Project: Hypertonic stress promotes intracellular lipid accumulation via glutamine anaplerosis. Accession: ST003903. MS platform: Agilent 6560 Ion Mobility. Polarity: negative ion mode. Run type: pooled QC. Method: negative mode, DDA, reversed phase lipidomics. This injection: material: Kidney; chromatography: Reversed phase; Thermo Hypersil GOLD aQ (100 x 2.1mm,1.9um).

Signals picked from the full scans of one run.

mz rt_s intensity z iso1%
1623.1689 781 4.9e3 - -
729.5269 781 1.1e4 - -
1441.0808 781 9.0e3 - -
1633.1877 781 7.5e3 - -
1554.1267 782 8.0e3 - -
1596.1545 782 7.4e3 - -
1489.1496 782 4.8e3 - -
1553.1030 782 4.6e3 - -
592.5751 782 4.2e3 - -
1440.0769 782 1.1e4 - -
1505.1346 782 9.1e3 - -
1450.0604 782 5.5e3 1 84
1467.0961 783 1.1e4 - -
1470.1058 783 5.7e3 - -
1509.1100 783 7.5e3 - -
1262.0373 783 6.9e3 1 81
1557.1617 783 1.1e4 - -
648.4971 783 9.1e3 1 50
1521.1263 783 7.7e3 - -
1515.1631 784 8.6e3 - -
1416.0765 784 8.1e3 1 82
1516.1467 784 7.5e3 - -
1452.0904 784 5.5e3 1 81
1286.0396 784 3.8e3 1 83
1288.0537 784 7.5e3 1 84
1558.1408 784 7.0e3 - -
687.4983 784 3.8e3 - -
823.5569 785 5.8e3 - -
1622.1676 785 5.6e3 - -
1454.1112 785 1.0e4 1 79
165.0192 785 1.0e4 - -
650.4981 785 6.3e3 1 46
1300.0712 785 6.0e3 1 79
1479.1088 785 9.1e3 - -
800.5623 785 8.2e3 - -
703.5350 785 6.0e3 - -
1391.0668 785 4.7e3 1 117
1517.1444 785 4.2e3 - -
594.5111 785 3.8e3 - -
850.5914 787 5.6e3 1 52
1390.0628 787 5.4e3 - -
1579.1150 787 9.3e3 1 103
1459.0913 788 5.5e3 - -
1561.0702 788 4.3e3 1 97
896.5638 788 3.8e3 - -
1671.1393 788 9.5e3 1 107
1682.1617 788 6.6e3 1 59
883.5970 788 4.4e3 - -
1603.1154 788 6.9e3 1 88
1418.0867 788 4.6e3 1 77
1458.0880 789 6.9e3 - -
1649.0887 789 3.5e3 1 111
1681.1572 789 7.5e3 - -
1673.1427 789 7.0e3 1 51
679.6224 789 4.1e3 - -
621.5820 790 1.0e4 1 43
1697.1546 790 7.6e3 - -
1639.1183 790 7.0e3 - -
1587.0881 790 6.2e3 1 95
1637.1007 791 7.8e3 1 103
832.5739 792 8.7e3 1 50
835.5907 792 7.4e3 - -
1698.1589 793 7.6e3 - -
1436.8602 793 8.2e3 1 76
858.5907 793 6.9e3 - -
824.5586 793 6.7e3 - -
754.5404 794 9.2e3 1 54
922.5788 794 5.7e3 1 52
1664.1753 794 3.9e3 1 87
906.6213 794 9.4e3 1 60
852.6053 794 4.4e3 - -
859.5831 794 4.2e3 - -
834.5794 795 4.5e3 - -
1647.1407 796 9.3e3 1 97
834.5269 796 6.0e3 - -
1625.1823 796 4.4e3 - -
1602.1576 796 4.3e3 1 98
868.6055 796 4.0e3 - -
1462.8761 796 4.0e3 1 94
1640.1793 796 9.4e3 1 89
1576.1448 796 8.8e3 1 90
1588.1523 796 6.7e3 1 92
640.6253 797 3.7e3 1 45
796.5505 798 4.3e3 - -
185.3658 799 5.1e3 - -
185.1184 799 4.4e3 - -
860.5907 799 4.0e3 - -
902.5844 799 8.3e3 - -
194.5835 800 8.0e3 1 17
194.8357 800 7.4e3 2 37
886.6074 800 7.3e3 - -
194.3313 800 4.3e3 - -
201.4138 801 6.0e3 - -
201.1587 801 6.5e3 - -
195.0876 801 5.2e3 2 26
690.5080 801 4.8e3 1 47
201.6685 801 4.2e3 - -
1450.0843 801 3.9e3 1 103
179.2376 804 4.4e3 - -
179.4816 804 4.2e3 - -
207.8147 804 3.5e3 - -
654.5311 804 7.8e3 1 41
800.5648 804 4.4e3 - -
185.6139 804 3.8e3 - -
239.0597 805 8.3e3 1 28
1560.1367 805 7.3e3 - -
1434.0592 805 8.1e3 1 96
165.0397 805 4.9e3 - -
1492.0763 805 3.8e3 1 117
665.5159 806 3.8e3 - -
185.8620 806 3.7e3 - -
1607.1180 806 4.3e3 1 97
1519.1029 806 4.3e3 - -
712.5290 807 5.6e3 - -
1601.1887 807 4.0e3 - -
898.5786 807 1.1e4 1 65
664.5128 807 1.1e4 - -
813.5507 807 8.1e3 - -
1675.1704 807 7.3e3 1 85
760.5600 808 9.5e3 - -
1487.0985 808 7.7e3 1 44
772.5858 808 4.4e3 - -
747.5451 808 3.7e3 - -
827.6223 808 4.6e3 1 69
1238.0393 808 4.5e3 1 78
1494.0892 809 6.9e3 1 92
1314.0901 810 7.2e3 1 93
106.4758 810 3.9e3 - -
1298.0766 812 5.4e3 1 36
1391.1285 812 5.7e3 1 111
589.4978 812 5.1e3 - -
1367.1244 812 9.5e3 - -
553.5298 813 1.0e4 - -
1390.1255 813 6.0e3 - -
1252.0532 813 5.0e3 1 59
615.5225 814 3.6e3 - -
624.5206 814 7.9e3 1 49
1416.1379 814 6.3e3 1 101
1368.1261 814 5.5e3 - -
1364.1027 815 6.2e3 1 101
1344.0838 816 8.8e3 1 87
1450.0740 816 3.6e3 - -
1484.1075 816 6.4e3 1 101
832.7380 816 6.4e3 1 54
755.5525 816 4.8e3 - -
1468.0787 816 4.4e3 1 99
1331.0972 817 1.1e4 1 48
772.5520 817 7.5e3 1 44
1514.0888 817 6.9e3 - -
1650.1664 818 6.3e3 - -
1441.1057 818 4.8e3 1 98
1515.0879 818 6.3e3 - -
843.5999 818 6.0e3 - -
1675.1707 819 6.4e3 1 110
820.5541 819 4.1e3 - -
826.5685 819 5.3e3 - -
957.5676 819 4.1e3 1 51
827.5910 820 1.1e4 - -
1533.1100 820 5.6e3 - -
1320.0788 820 1.1e4 1 89
1679.1322 820 4.8e3 1 94
736.5503 820 4.7e3 - -
1651.1744 820 3.6e3 - -
1550.1588 820 7.1e3 - -
853.6394 820 4.8e3 - -
1677.1791 820 4.2e3 - -
1578.1022 821 7.1e3 1 104
1567.1214 821 6.0e3 1 85
1393.1397 821 5.7e3 - -
714.5422 821 4.5e3 - -
746.5343 821 9.5e3 - -
854.6407 822 3.8e3 - -
1543.1146 823 6.7e3 - -
1530.1263 823 7.9e3 1 62
1572.1657 823 6.4e3 1 93
1555.1441 823 6.0e3 1 84
1641.1329 823 4.8e3 - -
712.5287 823 9.4e3 1 44
1478.0943 823 6.4e3 1 80
781.5753 823 5.1e3 - -
1570.1407 823 3.7e3 - -
1642.1835 824 5.4e3 - -
1544.1262 824 5.1e3 1 74
1580.1318 824 4.4e3 - -
773.5737 825 5.3e3 - -
1653.2187 825 4.7e3 - -
813.5551 825 9.5e3 - -
666.5100 825 6.6e3 - -
1554.1412 825 6.6e3 - -
1582.1438 825 3.9e3 - -
1584.1576 826 8.7e3 1 94
529.4626 826 7.9e3 - -
877.5835 826 8.0e3 1 50
908.6035 826 5.1e3 1 58
1610.1887 826 4.5e3 - -
1581.1457 826 4.2e3 - -
800.5625 826 3.9e3 - -
1600.1744 827 1.0e4 1 97
1626.1989 827 8.1e3 1 100
1643.1872 827 5.1e3 1 62
823.5657 827 4.9e3 1 64
1652.2142 827 4.7e3 - -
846.6019 828 4.5e3 - -
924.5941 829 4.8e3 - -
837.6075 829 4.3e3 - -
906.6195 829 3.7e3 - -
708.6582 829 3.6e3 - -
1165.7569 829 7.2e3 - -
826.5905 830 8.7e3 - -
1517.1034 830 8.2e3 - -
1433.0880 830 6.4e3 1 64
707.6554 831 6.2e3 - -
1166.7602 831 5.0e3 1 45
1480.1099 831 1.1e4 1 88
1458.1102 831 4.9e3 1 71
852.6121 831 4.0e3 - -
903.5973 831 6.5e3 - -
1516.1017 832 9.3e3 - -
1280.0800 833 5.1e3 - -
904.6008 833 4.3e3 - -
1518.1091 834 5.0e3 - -
741.5627 834 9.4e3 - -
876.6045 835 9.9e3 - -
892.6415 835 5.4e3 1 66
1558.1628 836 1.1e4 1 91
1611.2036 836 4.9e3 - -
767.5691 836 4.6e3 - -
846.6124 836 1.1e4 - -
1457.1085 836 6.0e3 - -
1420.1050 837 9.9e3 1 82
1493.0949 837 5.1e3 - -
1406.0876 837 7.4e3 - -
836.5437 837 5.7e3 1 69
662.5726 837 4.6e3 1 53
1320.0837 837 4.2e3 - -
564.5365 838 6.6e3 1 53
854.6252 838 7.5e3 1 55
1407.0954 839 4.7e3 1 55
704.6617 839 3.9e3 - -
1586.2026 839 7.7e3 - -
1489.1346 839 7.0e3 - -
1490.1176 839 4.0e3 - -
861.6025 840 7.0e3 - -
1587.2086 840 7.3e3 - -
1500.5413 840 5.4e3 - -
1628.2139 840 4.8e3 1 94
627.5316 840 4.7e3 1 44
1342.1195 840 4.3e3 - -
313.0780 841 6.3e3 - -
1487.5344 841 6.3e3 2 160
1424.1307 841 4.4e3 - -
1281.0843 841 4.2e3 1 52
1474.5253 841 4.2e3 2 123
1501.0444 842 7.2e3 2 97
165.0393 842 5.1e3 - -
890.6203 842 8.3e3 - -
1551.1767 842 6.1e3 - -
240.0601 842 3.6e3 - -
833.5841 844 4.3e3 - -
1343.1230 846 3.9e3 - -
1482.1310 846 6.2e3 1 73
716.5526 846 4.1e3 - -
1443.1207 846 3.5e3 - -
821.5888 847 7.4e3 - -
1481.1540 847 5.8e3 - -
889.5808 848 7.1e3 - -
1588.2087 848 5.9e3 - -
731.6305 848 3.9e3 1 54
1469.1352 848 4.6e3 - -
885.6039 848 3.9e3 - -
718.5382 849 1.0e4 1 41
813.6063 849 7.6e3 - -
908.6377 850 9.4e3 1 74
1296.0808 850 6.2e3 - -
870.6227 851 9.9e3 1 68
1487.1481 851 7.4e3 1 128
1589.2254 851 5.1e3 - -
1297.0849 852 5.9e3 1 49
1506.1435 853 7.1e3 - -
190.3430 854 4.8e3 - -
852.6560 854 1.0e4 1 59
190.0935 854 4.9e3 - -
774.5872 854 4.3e3 - -
1600.1511 854 3.7e3 1 102
1630.2336 855 8.9e3 - -
1632.2381 855 4.7e3 - -
200.6647 855 4.2e3 - -
715.5475 855 1.1e4 - -
200.9200 855 3.9e3 - -
826.6404 856 1.1e4 1 53
1566.1842 858 1.1e4 1 100
1577.1634 859 1.1e4 - -
1529.1879 859 3.8e3 - -
849.5963 860 7.8e3 1 60
1569.1984 860 7.7e3 - -
1688.2004 860 6.2e3 1 88
902.6047 860 5.1e3 - -
1503.1650 860 4.3e3 1 96
1576.1616 861 1.1e4 - -
1570.1974 861 4.0e3 - -
1412.1623 861 3.6e3 1 86
1452.8941 862 7.8e3 1 76
578.5519 862 6.7e3 1 56
1575.2247 862 3.6e3 - -
1555.2031 863 3.9e3 - -
677.6436 865 6.3e3 - -
871.6218 865 6.7e3 - -
838.5642 866 4.6e3 1 62
839.6206 866 4.1e3 - -
1673.2468 866 6.9e3 1 47
1530.1880 866 3.9e3 1 77
1601.2389 866 3.5e3 - -
923.6474 867 5.1e3 1 61
741.5641 868 9.3e3 - -
1672.2450 868 6.0e3 - -
775.5721 868 4.5e3 - -
769.6072 868 3.9e3 - -
897.6329 868 6.6e3 - -
1602.2169 868 3.6e3 - -
1556.2043 868 3.5e3 - -
743.5843 869 7.2e3 - -
1584.1923 869 5.9e3 1 103
622.5800 869 5.0e3 - -
802.5945 869 9.9e3 - -
761.7025 869 6.8e3 - -
1602.1817 869 3.7e3 - -
1631.2370 870 8.2e3 - -
801.6094 870 5.5e3 - -
828.6059 870 5.2e3 - -
864.5732 870 5.2e3 1 50
1656.2499 870 4.5e3 1 100
926.6098 871 9.3e3 - -
733.7057 871 7.8e3 1 58
845.6340 872 7.6e3 - -
726.6247 872 5.7e3 1 52
761.5175 872 5.4e3 - -
700.6091 872 4.1e3 1 61
768.5879 872 1.0e4 - -
927.6137 872 5.5e3 - -
810.5284 873 6.1e3 1 53
1247.3067 874 3.8e3 1 110
878.6175 874 3.8e3 - -
666.5099 874 7.0e3 - -
787.5333 874 3.6e3 - -
820.6080 875 7.1e3 - -
591.5717 875 3.6e3 - -
877.6145 876 6.7e3 - -
815.5684 876 6.4e3 - -
872.6782 876 4.8e3 - -
1527.1887 876 4.5e3 - -
314.0792 876 4.3e3 - -
887.5661 876 3.7e3 - -
1526.1813 877 5.2e3 - -
1519.1113 877 4.6e3 - -
1474.1482 877 4.4e3 1 88
763.6955 877 3.6e3 - -
1501.1747 877 3.6e3 - -
774.5632 878 9.5e3 - -
903.6321 878 8.4e3 1 52
1539.2119 878 4.1e3 - -
821.6103 878 3.5e3 - -
784.5888 878 1.1e4 1 59
803.5659 878 6.5e3 - -
1500.1648 879 4.0e3 - -
815.5646 879 5.8e3 - -
507.5130 879 3.5e3 - -
769.5956 880 6.1e3 - -
1540.2121 880 4.7e3 1 73
1544.1881 880 6.3e3 - -
1492.9232 881 6.3e3 1 81
1136.7218 881 4.3e3 1 48
1484.1407 882 1.1e4 - -
1460.1362 882 9.7e3 1 75
750.7056 882 6.8e3 - -
1375.1637 882 4.0e3 - -
1510.1551 882 6.7e3 1 81
1535.8988 882 4.5e3 1 55
592.5684 883 1.0e4 1 53
655.5630 883 6.0e3 - -
1348.1452 883 3.9e3 1 97
751.7083 883 3.6e3 - -
165.0194 884 1.1e4 - -
644.5991 884 4.9e3 1 46
1374.1597 884 3.9e3 - -
1487.1585 884 1.0e4 - -
1135.7188 884 5.5e3 - -
618.5829 885 7.6e3 1 60
1512.1679 885 7.1e3 1 81
1534.8952 885 5.8e3 - -
1350.1586 885 3.9e3 1 84
1016.7243 885 7.3e3 1 60
681.5802 885 4.9e3 - -
1376.1747 885 4.1e3 1 74
673.6505 885 3.9e3 - -
1324.1422 885 3.7e3 - -
1488.1666 886 8.7e3 - -
1462.1522 886 8.1e3 1 83
799.5684 886 7.4e3 1 45
747.7178 886 6.4e3 1 48
745.7070 887 1.1e4 1 57
